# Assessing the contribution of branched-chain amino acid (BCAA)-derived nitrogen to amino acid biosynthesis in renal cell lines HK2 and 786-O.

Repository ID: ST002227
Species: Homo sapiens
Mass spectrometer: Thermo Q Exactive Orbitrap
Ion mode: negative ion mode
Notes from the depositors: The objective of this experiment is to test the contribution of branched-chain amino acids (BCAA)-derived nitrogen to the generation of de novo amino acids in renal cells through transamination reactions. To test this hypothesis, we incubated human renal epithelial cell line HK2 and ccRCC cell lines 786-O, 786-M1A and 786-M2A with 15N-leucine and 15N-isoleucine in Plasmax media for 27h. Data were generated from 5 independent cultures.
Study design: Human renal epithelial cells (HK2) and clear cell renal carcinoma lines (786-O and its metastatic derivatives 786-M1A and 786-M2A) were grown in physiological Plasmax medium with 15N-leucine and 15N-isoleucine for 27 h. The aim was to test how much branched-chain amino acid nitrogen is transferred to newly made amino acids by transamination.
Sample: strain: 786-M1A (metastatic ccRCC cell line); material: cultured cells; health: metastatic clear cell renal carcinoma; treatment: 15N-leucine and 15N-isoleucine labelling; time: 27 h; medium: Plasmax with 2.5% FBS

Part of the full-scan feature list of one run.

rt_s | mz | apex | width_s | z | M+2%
559 | 173.957 | 6.4e5 | 22 | 1 | -
559 | 174.954 | 4.1e5 | 20 | - | -
559 | 143.034 | 1.2e5 | 71 | - | -
559 | 298.000 | 4.8e4 | 8 | - | -
561 | 170.996 | 6.1e5 | 108 | - | -
561 | 301.058 | 3.8e5 | 15 | 1 | -
561 | 76.970 | 3.0e5 | 19 | - | -
561 | 85.029 | 2.6e5 | 50 | - | -
561 | 310.114 | 2.6e5 | 13 | - | -
561 | 195.905 | 2.1e5 | 20 | - | -
561 | 417.187 | 1.6e5 | 50 | - | -
561 | 304.015 | 1.2e5 | 13 | - | -
561 | 142.917 | 9.8e4 | 26 | - | -
561 | 181.071 | 7.2e4 | 19 | - | -
561 | 109.052 | 6.9e4 | 59 | - | -
561 | 268.103 | 5.8e4 | 9 | - | -
562 | 277.058 | 4.5e5 | 14 | 1 | -
562 | 96.977 | 3.2e5 | 131 | - | -
562 | 128.035 | 2.5e5 | 72 | - | -
562 | 210.931 | 1.8e5 | 19 | - | -
562 | 262.005 | 1.7e5 | 11 | - | -
562 | 258.008 | 1.3e5 | 11 | - | -
562 | 155.946 | 1.2e5 | 22 | - | -
562 | 406.004 | 6.8e4 | 15 | - | -
562 | 374.093 | 6.4e4 | 24 | - | -
562 | 283.101 | 5.3e4 | 14 | - | -
563 | 170.082 | 1.4e5 | 124 | - | -
563 | 305.095 | 1.4e5 | 15 | - | -
563 | 260.128 | 7.9e4 | 30 | - | -
563 | 94.983 | 7.5e4 | 11 | - | -
563 | 279.076 | 6.7e4 | 14 | - | -
563 | 430.109 | 6.2e4 | 6 | - | -
563 | 371.065 | 5.4e4 | 14 | - | -
564 | 103.999 | 5.8e5 | 20 | - | -
564 | 89.037 | 5.1e5 | 16 | - | -
564 | 310.125 | 3.7e5 | 14 | - | -
564 | 164.035 | 3.0e5 | 133 | - | -
564 | 207.102 | 1.2e5 | 197 | - | -
564 | 88.048 | 1.1e5 | 189 | - | -
564 | 215.092 | 1.1e5 | 35 | - | -
564 | 349.161 | 1.1e5 | 15 | - | -
564 | 238.108 | 8.4e4 | 79 | - | -
564 | 458.146 | 5.9e4 | 13 | - | -
564 | 302.072 | 5.0e4 | 13 | - | -
566 | 328.027 | 7.4e5 | 29 | 1 | -
566 | 95.980 | 5.1e5 | 65 | - | -
566 | 192.036 | 1.9e5 | 20 | - | -
566 | 304.027 | 1.9e5 | 18 | - | -
566 | 436.164 | 1.4e5 | 11 | - | -
566 | 271.101 | 1.2e5 | 23 | - | -
566 | 177.091 | 9.3e4 | 83 | - | -
566 | 96.984 | 8.7e4 | 87 | - | -
566 | 120.045 | 8.7e4 | 97 | - | -
566 | 217.057 | 5.7e4 | 11 | - | -
566 | 589.214 | 5.3e4 | 9 | - | -
566 | 239.076 | 5.2e4 | 15 | - | -
566 | 327.076 | 5.0e4 | 15 | - | -
566 | 330.170 | 4.8e4 | 18 | - | -
567 | 134.894 | 2.6e5 | 6 | - | -
567 | 183.081 | 1.4e5 | 5 | - | -
567 | 91.040 | 8.4e4 | 88 | - | -
567 | 188.020 | 7.7e4 | 6 | - | -
567 | 149.045 | 7.6e4 | 23 | - | -
567 | 166.040 | 5.7e4 | 37 | - | -
568 | 90.971 | 5.8e5 | 43 | - | -
568 | 188.092 | 2.6e5 | 91 | - | -
568 | 89.024 | 2.4e5 | 113 | - | -
568 | 93.045 | 2.3e5 | 9 | - | -
568 | 214.044 | 2.0e5 | 20 | - | -
568 | 287.051 | 1.6e5 | 5 | - | -
568 | 281.150 | 1.5e5 | 194 | - | -
568 | 261.131 | 1.4e5 | 12 | - | -
568 | 186.019 | 1.4e5 | 18 | - | -
568 | 239.059 | 1.1e5 | 193 | - | -
568 | 131.059 | 9.6e4 | 18 | - | -
568 | 671.285 | 9.0e4 | 7 | - | -
568 | 170.054 | 7.5e4 | 14 | - | -
568 | 346.039 | 4.8e4 | 20 | - | -
569 | 309.131 | 2.2e5 | 24 | - | -
569 | 394.145 | 1.4e5 | 11 | - | -
569 | 154.080 | 1.4e5 | 20 | - | -
569 | 341.149 | 1.3e5 | 18 | - | -
569 | 154.053 | 9.7e4 | 29 | - | -
569 | 88.043 | 9.3e4 | 10 | - | -
569 | 136.051 | 8.2e4 | 14 | - | -
569 | 201.076 | 6.9e4 | 29 | - | -
569 | 649.302 | 5.5e4 | 9 | - | -
569 | 154.047 | 5.3e4 | 14 | - | -
571 | 169.098 | 7.1e5 | 30 | 1 | -
571 | 154.056 | 2.1e5 | 17 | - | -
571 | 540.215 | 1.5e5 | 15 | 1 | -
571 | 162.076 | 1.5e5 | 16 | - | -
571 | 693.266 | 1.1e5 | 11 | - | -
571 | 471.146 | 9.9e4 | 14 | - | -
571 | 221.149 | 9.5e4 | 109 | - | -
571 | 318.080 | 7.9e4 | 7 | - | -
571 | 78.957 | 7.1e4 | 11 | - | -
571 | 330.023 | 6.8e4 | 15 | - | -
571 | 269.982 | 6.2e4 | 12 | - | -
572 | 112.051 | 3.5e5 | 31 | - | -
572 | 110.072 | 2.7e5 | 25 | - | -
572 | 381.109 | 2.3e5 | 21 | - | -
572 | 137.035 | 2.1e5 | 18 | - | -
572 | 644.267 | 1.7e5 | 12 | - | -
572 | 466.166 | 1.2e5 | 31 | - | -
572 | 215.039 | 1.0e5 | 16 | - | -
572 | 194.081 | 1.0e5 | 198 | - | -
572 | 442.167 | 9.2e4 | 15 | - | -
572 | 122.033 | 8.2e4 | 32 | - | -
572 | 229.082 | 4.9e4 | 7 | - | -
573 | 125.900 | 7.5e5 | 117 | - | -
573 | 176.043 | 4.2e5 | 35 | - | -
573 | 289.116 | 3.8e5 | 14 | - | -
573 | 76.970 | 3.2e5 | 6 | - | -
573 | 181.026 | 1.9e5 | 17 | - | -
573 | 360.069 | 1.7e5 | 19 | - | -
573 | 292.072 | 1.7e5 | 20 | - | -
573 | 402.077 | 1.6e5 | 20 | - | -
573 | 78.959 | 1.4e5 | 17 | - | -
573 | 108.012 | 1.4e5 | 4 | - | -
573 | 409.146 | 1.4e5 | 16 | - | -
573 | 262.144 | 1.2e5 | 62 | - | -
573 | 172.142 | 8.4e4 | 85 | - | -
573 | 299.100 | 8.2e4 | 19 | - | -
573 | 227.051 | 7.0e4 | 17 | - | -
573 | 493.128 | 6.5e4 | 15 | - | -
573 | 253.987 | 6.4e4 | 27 | - | -
573 | 153.047 | 6.4e4 | 19 | - | -
573 | 354.071 | 6.1e4 | 15 | - | -
573 | 88.032 | 5.6e4 | 18 | - | -
573 | 303.095 | 5.5e4 | 12 | - | -
573 | 156.990 | 4.8e4 | 15 | - | -
574 | 239.139 | 8.9e5 | 175 | - | -
574 | 90.971 | 6.7e5 | 9 | - | -
574 | 230.019 | 5.1e5 | 16 | - | -
574 | 93.045 | 2.6e5 | 12 | - | -
574 | 207.003 | 1.6e5 | 20 | - | -
574 | 125.000 | 1.6e5 | 19 | - | -
574 | 244.118 | 1.3e5 | 21 | - | -
574 | 666.248 | 7.7e4 | 12 | - | -
574 | 143.556 | 6.0e4 | 6 | - | -
574 | 172.069 | 5.0e4 | 14 | - | -
574 | 728.248 | 4.9e4 | 7 | - | -
576 | 428.108 | 4.1e5 | 14 | 1 | -
576 | 340.077 | 2.9e5 | 17 | 1 | -
576 | 147.029 | 2.9e5 | 69 | - | -
576 | 316.116 | 2.2e5 | 17 | - | -
576 | 173.010 | 2.2e5 | 16 | - | -
576 | 300.084 | 2.1e5 | 19 | - | -
576 | 575.197 | 2.1e5 | 14 | - | -
576 | 324.057 | 1.7e5 | 17 | - | -
576 | 94.993 | 1.2e5 | 9 | - | -
576 | 226.963 | 1.1e5 | 16 | - | -
576 | 253.958 | 1.0e5 | 25 | - | -
576 | 236.977 | 9.2e4 | 12 | - | -
576 | 108.056 | 6.6e4 | 11 | - | -
576 | 442.124 | 6.6e4 | 7 | - | -
576 | 79.526 | 6.5e4 | 16 | - | -
577 | 302.100 | 6.9e5 | 16 | 1 | -
577 | 242.079 | 4.3e5 | 17 | - | -
577 | 152.995 | 2.7e5 | 22 | - | -
577 | 156.012 | 2.5e5 | 613 | - | -
577 | 411.164 | 2.4e5 | 16 | 1 | -
577 | 154.068 | 2.3e5 | 26 | - | -
577 | 513.197 | 2.1e5 | 14 | 1 | -
577 | 219.003 | 1.8e5 | 19 | - | -
577 | 154.082 | 1.5e5 | 22 | - | -
577 | 78.958 | 1.2e5 | 19 | - | -
577 | 171.013 | 1.2e5 | 14 | - | -
577 | 597.179 | 1.1e5 | 15 | - | -
577 | 258.038 | 9.2e4 | 17 | - | -
577 | 295.101 | 8.1e4 | 29 | - | -
577 | 171.028 | 7.9e4 | 11 | - | -
577 | 171.000 | 7.0e4 | 22 | - | -
577 | 310.101 | 5.7e4 | 11 | - | -
577 | 103.003 | 5.4e4 | 17 | - | -
578 | 331.113 | 5.3e5 | 24 | 1 | -
578 | 155.059 | 3.8e5 | 25 | 1 | -
578 | 288.075 | 2.0e5 | 14 | - | -
578 | 213.016 | 1.8e5 | 19 | - | -
578 | 282.091 | 1.5e5 | 17 | - | -
578 | 171.012 | 9.6e4 | 17 | - | -
578 | 170.982 | 6.6e4 | 16 | - | -
578 | 219.183 | 6.2e4 | 35 | - | -
578 | 154.051 | 5.7e4 | 25 | - | -
578 | 154.072 | 5.6e4 | 6 | - | -
578 | 352.082 | 5.4e4 | 10 | - | -
578 | 423.156 | 5.4e4 | 16 | - | -
578 | 348.097 | 5.0e4 | 23 | - | -
578 | 359.072 | 5.0e4 | 12 | - | -
578 | 433.146 | 4.9e4 | 15 | - | -
579 | 261.063 | 2.6e5 | 11 | - | -
579 | 137.035 | 2.2e5 | 9 | - | -
579 | 254.988 | 1.7e5 | 19 | - | -
579 | 365.114 | 1.5e5 | 10 | - | -
579 | 228.064 | 8.8e4 | 16 | - | -
579 | 167.011 | 8.7e4 | 20 | - | -
579 | 318.038 | 8.4e4 | 20 | - | -
579 | 227.128 | 6.8e4 | 33 | - | -
579 | 424.059 | 4.9e4 | 16 | - | -
581 | 96.977 | 3.4e5 | 6 | - | -
581 | 240.143 | 1.4e5 | 111 | - | -
581 | 149.097 | 1.1e5 | 153 | - | -
581 | 214.970 | 8.5e4 | 21 | - | -
581 | 343.062 | 6.7e4 | 14 | - | -
582 | 205.159 | 1.6e5 | 203 | - | -
582 | 93.019 | 1.0e5 | 15 | - | -
583 | 281.977 | 8.3e5 | 11 | - | -
583 | 129.092 | 5.8e5 | 22 | - | -
583 | 285.063 | 4.2e5 | 14 | 1 | -
583 | 251.960 | 1.4e5 | 33 | - | -
583 | 154.043 | 1.2e5 | 21 | - | -
583 | 283.973 | 1.2e5 | 11 | - | -
583 | 163.061 | 1.0e5 | 195 | - | -
583 | 420.117 | 9.3e4 | 11 | - | -
583 | 219.164 | 8.5e4 | 48 | - | -
584 | 121.029 | 8.2e5 | 38 | - | -
584 | 103.999 | 5.1e5 | 31 | - | -
584 | 95.980 | 4.8e5 | 48 | - | -
584 | 193.035 | 2.1e5 | 29 | - | -
584 | 359.954 | 1.4e5 | 11 | - | -
584 | 282.976 | 1.1e5 | 11 | - | -
584 | 207.829 | 1.0e5 | 53 | - | -
584 | 406.004 | 6.4e4 | 15 | - | -
584 | 232.980 | 6.3e4 | 15 | - | -
586 | 239.013 | 8.8e4 | 9 | - | -
587 | 239.039 | 3.6e5 | 35 | 1 | -
587 | 255.008 | 7.5e4 | 14 | - | -
587 | 446.041 | 6.8e4 | 16 | - | -
587 | 148.004 | 6.7e4 | 14 | - | -
588 | 374.093 | 6.1e4 | 15 | - | -
588 | 94.971 | 5.1e4 | 23 | - | -
589 | 219.166 | 7.5e4 | 16 | - | -
589 | 375.949 | 5.4e4 | 13 | - | -
589 | 311.901 | 4.9e4 | 15 | - | -
591 | 136.863 | 7.5e5 | 6 | - | -
591 | 210.931 | 6.3e5 | 5 | - | -
591 | 242.079 | 5.7e5 | 5 | - | -
591 | 125.900 | 5.7e5 | 43 | - | -
591 | 286.911 | 5.5e5 | 5 | - | -
591 | 98.967 | 4.4e5 | 9 | - | -
591 | 144.975 | 3.3e5 | 186 | - | -
591 | 111.020 | 3.1e5 | 5 | - | -
591 | 288.908 | 2.7e5 | 6 | - | -
591 | 208.984 | 2.7e5 | 9 | - | -
591 | 168.049 | 1.1e5 | 166 | - | -
591 | 157.050 | 9.7e4 | 176 | - | -
591 | 223.108 | 5.3e4 | 21 | - | -
591 | 163.999 | 5.0e4 | 9 | - | -
592 | 196.054 | 7.2e4 | 16 | - | -
592 | 94.977 | 6.3e4 | 23 | - | -
592 | 172.965 | 5.6e4 | 34 | - | -
592 | 262.906 | 4.8e4 | 16 | - | -
593 | 102.056 | 4.5e5 | 30 | - | -
593 | 154.087 | 1.2e5 | 39 | - | -
593 | 188.939 | 1.1e5 | 39 | - | -
593 | 192.911 | 9.2e4 | 44 | - | -
593 | 334.895 | 8.9e4 | 10 | - | -
593 | 347.102 | 7.6e4 | 38 | - | -
594 | 115.003 | 1.6e5 | 192 | - | -
594 | 155.946 | 1.5e5 | 45 | - | -
594 | 294.903 | 7.8e4 | 15 | - | -
594 | 236.952 | 5.1e4 | 38 | - | -
594 | 172.949 | 5.1e4 | 13 | - | -
596 | 96.977 | 3.4e5 | 18 | - | -
596 | 93.019 | 7.8e4 | 19 | - | -
597 | 276.063 | 5.0e4 | 9 | - | -
598 | 302.072 | 1.4e5 | 13 | - | -
598 | 313.000 | 1.1e5 | 23 | - | -
598 | 94.993 | 1.1e5 | 19 | - | -
598 | 145.053 | 6.6e4 | 14 | - | -
598 | 457.166 | 5.5e4 | 10 | - | -
599 | 194.868 | 2.6e5 | 34 | - | -
599 | 203.834 | 2.1e5 | 97 | - | -
599 | 239.076 | 1.4e5 | 15 | - | -
599 | 145.054 | 1.4e5 | 16 | - | -
601 | 105.936 | 7.4e5 | 44 | - | -
601 | 385.146 | 3.2e5 | 13 | 1 | -
601 | 322.112 | 3.1e5 | 18 | 1 | -
601 | 205.832 | 2.4e5 | 14 | - | -
601 | 80.917 | 1.8e5 | 25 | - | -
601 | 325.124 | 1.2e5 | 15 | - | -
601 | 378.971 | 9.8e4 | 25 | - | -
601 | 143.915 | 8.7e4 | 77 | - | -
601 | 300.130 | 6.2e4 | 11 | - | -
601 | 131.071 | 5.2e4 | 21 | - | -
601 | 372.954 | 5.1e4 | 13 | - | -
602 | 107.934 | 3.4e5 | 60 | - | -
602 | 397.003 | 3.0e5 | 16 | - | -
602 | 207.036 | 2.6e5 | 18 | - | -
602 | 273.007 | 1.8e5 | 20 | - | -
602 | 403.555 | 1.7e5 | 14 | - | -
602 | 335.094 | 1.6e5 | 11 | - | -
602 | 159.066 | 1.5e5 | 119 | - | -
602 | 101.072 | 1.2e5 | 13 | - | -
602 | 107.025 | 1.0e5 | 10 | - | -
602 | 378.993 | 8.5e4 | 16 | - | -
602 | 116.959 | 7.3e4 | 85 | - | -
602 | 198.864 | 5.8e4 | 54 | - | -
602 | 258.920 | 5.6e4 | 47 | - | -
602 | 109.040 | 5.4e4 | 15 | - | -
603 | 90.971 | 8.5e5 | 26 | - | -
603 | 230.039 | 6.6e5 | 24 | - | -
603 | 113.035 | 2.8e5 | 6 | - | -
603 | 291.130 | 1.9e5 | 10 | - | -
603 | 463.040 | 7.0e4 | 13 | - | -
603 | 418.964 | 6.5e4 | 23 | - | -
603 | 503.144 | 6.0e4 | 11 | - | -
603 | 83.036 | 4.9e4 | 27 | - | -
604 | 88.040 | 8.3e5 | 24 | - | -
604 | 208.934 | 8.1e5 | 5 | - | -
604 | 183.082 | 6.2e5 | 5 | - | -
604 | 134.865 | 5.8e5 | 5 | - | -
604 | 286.911 | 3.6e5 | 5 | - | -
604 | 210.931 | 3.2e5 | 8 | - | -
604 | 130.062 | 2.7e5 | 15 | - | -
604 | 136.863 | 2.6e5 | 5 | - | -
604 | 203.020 | 2.4e5 | 6 | - | -
604 | 124.121 | 2.0e5 | 57 | - | -
604 | 275.053 | 1.8e5 | 10 | - | -
604 | 208.984 | 1.6e5 | 8 | - | -
604 | 288.908 | 1.6e5 | 20 | - | -
604 | 292.058 | 1.6e5 | 18 | - | -
604 | 99.926 | 1.2e5 | 45 | - | -
604 | 117.928 | 1.2e5 | 42 | - | -
604 | 86.024 | 8.6e4 | 52 | - | -
604 | 277.050 | 7.6e4 | 9 | - | -
604 | 402.163 | 6.6e4 | 13 | - | -
606 | 145.067 | 2.6e5 | 15 | - | -
606 | 145.057 | 2.5e5 | 10 | - | -
606 | 229.043 | 1.6e5 | 20 | - | -
606 | 125.035 | 1.5e5 | 14 | - | -
606 | 201.019 | 1.4e5 | 15 | - | -
606 | 357.076 | 1.3e5 | 13 | - | -
606 | 397.068 | 7.7e4 | 16 | - | -
606 | 130.087 | 7.3e4 | 40 | - | -
606 | 481.163 | 6.2e4 | 6 | - | -
606 | 133.087 | 5.9e4 | 52 | - | -
606 | 382.988 | 5.4e4 | 18 | - | -
606 | 306.009 | 5.4e4 | 10 | - | -
606 | 321.078 | 5.1e4 | 9 | - | -
606 | 321.031 | 4.9e4 | 11 | - | -
607 | 299.096 | 6.3e5 | 13 | 1 | -
607 | 114.019 | 3.1e5 | 19 | - | -
607 | 146.058 | 2.7e5 | 16 | - | -
607 | 94.993 | 1.0e5 | 15 | - | -
607 | 398.003 | 5.4e4 | 13 | - | -
608 | 168.043 | 1.8e5 | 23 | - | -
608 | 153.028 | 1.5e5 | 15 | - | -
608 | 277.144 | 7.2e4 | 50 | - | -
608 | 404.054 | 6.6e4 | 20 | - | -
608 | 99.081 | 5.7e4 | 13 | - | -
610 | 113.035 | 4.6e5 | 10 | - | -
610 | 305.011 | 3.5e5 | 14 | - | -
610 | 114.032 | 5.7e4 | 11 | - | -
610 | 231.042 | 4.9e4 | 14 | - | -
611 | 132.043 | 4.0e5 | 14 | - | -
612 | 85.029 | 2.4e5 | 25 | - | -
612 | 216.023 | 1.9e5 | 17 | - | -
612 | 140.919 | 1.1e5 | 44 | - | -
612 | 285.081 | 8.0e4 | 10 | - | -
612 | 308.097 | 5.7e4 | 14 | - | -
613 | 129.092 | 5.9e5 | 23 | - | -
613 | 96.977 | 3.1e5 | 19 | - | -
613 | 80.917 | 1.9e5 | 19 | - | -
613 | 249.054 | 1.4e5 | 15 | - | -
613 | 219.186 | 8.4e4 | 16 | - | -
613 | 94.984 | 6.9e4 | 29 | - | -
613 | 365.134 | 6.8e4 | 13 | - | -
613 | 311.901 | 5.2e4 | 15 | - | -
613 | 341.108 | 4.9e4 | 14 | - | -
615 | 208.934 | 6.8e5 | 8 | - | -
615 | 183.082 | 5.4e5 | 5 | - | -
615 | 134.864 | 5.3e5 | 6 | - | -
615 | 286.911 | 3.7e5 | 6 | - | -
615 | 76.970 | 3.6e5 | 50 | - | -
615 | 210.931 | 2.8e5 | 8 | - | -
615 | 136.863 | 2.7e5 | 6 | - | -
615 | 156.943 | 1.9e5 | 45 | - | -
615 | 126.003 | 9.8e4 | 9 | - | -
615 | 93.019 | 8.4e4 | 23 | - | -
615 | 199.133 | 6.4e4 | 50 | - | -
616 | 195.905 | 2.9e5 | 44 | - | -
616 | 184.967 | 1.6e5 | 54 | - | -
616 | 196.903 | 8.2e4 | 44 | - | -
617 | 146.965 | 4.5e5 | 10 | - | -
617 | 162.959 | 2.2e5 | 18 | - | -
617 | 78.919 | 1.5e5 | 43 | - | -
617 | 122.967 | 1.4e5 | 44 | - | -
617 | 140.978 | 9.0e4 | 44 | - | -
617 | 262.907 | 8.1e4 | 13 | - | -
617 | 328.878 | 7.2e4 | 11 | - | -
617 | 206.949 | 6.4e4 | 14 | - | -
619 | 116.928 | 8.5e5 | 35 | - | -
619 | 272.882 | 4.3e5 | 38 | - | -
619 | 228.931 | 2.5e5 | 13 | - | -
619 | 334.895 | 1.1e5 | 11 | - | -
619 | 294.903 | 1.1e5 | 11 | - | -
619 | 222.764 | 7.4e4 | 37 | - | -
619 | 224.762 | 6.1e4 | 29 | - | -
